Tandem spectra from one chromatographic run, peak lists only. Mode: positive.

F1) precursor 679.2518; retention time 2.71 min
W, 0-10%: 367.1377, 339.1364, 338.0663 | M, 10-40%: 366.1390, 338.1064 | S, 40-100%: 365.1333, 337.1016

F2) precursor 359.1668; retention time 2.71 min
M, 10-40%: 357.1664, 307.1852, 299.0994, 245.0242, 239.0714, 207.1053, 184.0737, 164.0736, 121.0917 | S, 40-100%: 163.0750

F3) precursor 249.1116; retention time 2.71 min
S, 40-100%: 242.9943, 231.1217, 215.0073, 214.1159, 213.1028, 203.0847, 163.0873, 159.0770, 116.0589, 95.0894

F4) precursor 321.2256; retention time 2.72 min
S, 40-100%: 319.2317, 319.1888, 319.1239, 305.1500, 283.1853, 277.1435, 260.1025, 225.1273, 191.0749, 168.0720

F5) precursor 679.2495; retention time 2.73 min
W, 0-10%: 367.1399, 339.1212, 338.1013 | M, 10-40%: 366.1357 | S, 40-100%: 365.1317, 337.1025

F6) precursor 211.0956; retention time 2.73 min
W, 0-10%: 112.0520 | M, 10-40%: 193.1203, 177.1315, 152.0323, 150.0537, 147.1205, 125.0973, 99.0417 | S, 40-100%: 149.0553, 105.0314

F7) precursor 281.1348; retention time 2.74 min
W, 0-10%: 279.1282, 265.1328, 195.1003, 165.0901, 165.0670, 125.1002, 123.1192, 99.0439, 85.1031 | S, 40-100%: 281.1341

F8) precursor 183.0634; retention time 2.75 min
M, 10-40%: 166.0834, 165.0549, 164.1082, 163.0212, 159.9701, 153.0000, 113.0916, 85.0315 | S, 40-100%: 183.0622

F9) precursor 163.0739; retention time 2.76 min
M, 10-40%: 105.0344, 95.0895 | S, 40-100%: 163.0723

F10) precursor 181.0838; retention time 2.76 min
S, 40-100%: 174.9172, 165.0815, 159.9681, 157.9752, 137.0899, 131.9784, 98.0357

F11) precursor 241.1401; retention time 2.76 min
M, 10-40%: 233.0661, 203.0605, 165.0875, 126.0899, 107.0827 | S, 40-100%: 241.1403, 207.0899, 125.0917, 99.0446, 99.0296

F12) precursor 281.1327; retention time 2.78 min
W, 0-10%: 265.1287, 263.2355, 263.1494, 161.0917, 115.1148 | M, 10-40%: 247.1311, 209.0649, 139.0482, 121.1025 | S, 40-100%: 281.1357

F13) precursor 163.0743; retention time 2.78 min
M, 10-40%: 127.6414, 106.8265 | S, 40-100%: 132.0606, 105.0372

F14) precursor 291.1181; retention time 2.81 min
M, 10-40%: 275.0935, 253.0502, 251.1146, 235.1324, 233.0235, 229.0857, 229.0039, 171.1188, 163.0945 | S, 40-100%: 291.1185

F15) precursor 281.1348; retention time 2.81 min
M, 10-40%: 279.1269, 265.1458, 234.0552, 225.1072, 193.0542, 181.1638, 157.1267, 123.0422, 107.0893 | S, 40-100%: 281.1320

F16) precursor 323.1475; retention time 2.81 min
W, 0-10%: 321.1396, 307.1308, 241.0833, 215.0144, 191.1071, 139.0990 | M, 10-40%: 307.1596, 306.1361, 264.0734 | S, 40-100%: 323.1500

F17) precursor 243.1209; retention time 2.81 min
M, 10-40%: 209.1473, 207.1307, 179.1181, 165.0876, 145.0643, 143.0960, 109.0746, 107.0823, 83.0490 | S, 40-100%: 243.1228

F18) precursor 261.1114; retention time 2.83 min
S, 40-100%: 247.0520, 239.0058, 232.1243, 225.1074, 220.0936, 216.0877, 197.0422, 163.1183, 156.0903, 125.0992

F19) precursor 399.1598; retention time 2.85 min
M, 10-40%: 397.2381, 397.2118, 397.1759, 261.1347, 248.0795, 201.0758, 95.0146 | S, 40-100%: 252.1280, 251.1272, 233.1143

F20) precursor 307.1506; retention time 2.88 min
W, 0-10%: 305.1383, 291.2114, 257.0928, 248.1819, 247.1500, 245.0729, 237.0440, 215.1398, 167.1033 | S, 40-100%: 307.1485

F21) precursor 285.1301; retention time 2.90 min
M, 10-40%: 283.1456, 253.0699, 249.1150, 174.0896, 127.1162, 117.0600, 99.0447, 97.0470 | S, 40-100%: 285.1294, 267.1608

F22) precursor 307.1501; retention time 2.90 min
M, 10-40%: 305.2510, 289.1650, 273.1522, 211.1375, 145.0550, 141.1013, 99.0839 | S, 40-100%: 289.1247, 289.0757, 127.0389

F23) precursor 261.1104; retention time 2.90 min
M, 10-40%: 259.0787, 245.1565, 243.1417, 227.1659, 227.1197, 216.1193, 209.1571, 149.0618 | S, 40-100%: 261.1144, 245.1202

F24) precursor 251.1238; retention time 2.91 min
M, 10-40%: 234.1467, 233.0522, 187.0441, 179.1064, 175.0691, 153.0346, 146.0874, 123.0479, 111.0353 | S, 40-100%: 251.1245

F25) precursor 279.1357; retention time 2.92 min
S, 40-100%: 237.0974, 233.1301, 225.1033, 225.0766, 185.1007, 169.0990, 163.0747, 139.0705, 133.0625, 105.0672

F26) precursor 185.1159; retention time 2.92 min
W, 0-10%: 181.1321, 167.1475, 155.1084 | M, 10-40%: 167.1082, 166.0893, 165.1355, 163.1118 | S, 40-100%: 185.1142

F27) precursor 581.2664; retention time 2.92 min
W, 0-10%: 405.1354, 338.1076, 267.1029, 267.0542, 265.1397 | M, 10-40%: 337.1006, 268.1620 | S, 40-100%: 267.1556

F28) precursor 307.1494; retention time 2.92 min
M, 10-40%: 289.1730, 289.1511, 271.1498, 181.0385, 179.0405, 167.0223, 133.0845, 105.0371, 89.0621 | S, 40-100%: 307.1505

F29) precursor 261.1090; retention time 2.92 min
S, 40-100%: 227.1632, 227.1479, 225.1181, 216.1232, 215.1243, 209.1586, 206.0899, 197.1141, 161.0874, 109.1038

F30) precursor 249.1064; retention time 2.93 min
M, 10-40%: 236.0776, 233.0630, 231.1170, 221.1154, 197.0859, 187.0691, 163.1111, 145.0539, 137.0881 | S, 40-100%: 249.1049

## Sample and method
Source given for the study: environmental samples
MS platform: maXis
This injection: material: soil swab near human cadaver; treatment: cadaver decomposition; setting: semi-arid steppe facility; method: reverse phase C18, positive ESI, maXis II
Data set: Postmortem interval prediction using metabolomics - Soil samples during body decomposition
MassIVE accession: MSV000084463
